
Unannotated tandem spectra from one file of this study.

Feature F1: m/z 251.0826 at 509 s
     Mass Rel. Int.
  251.083        86
  208.077       100
  207.069        17
  180.082         5
  166.066        17
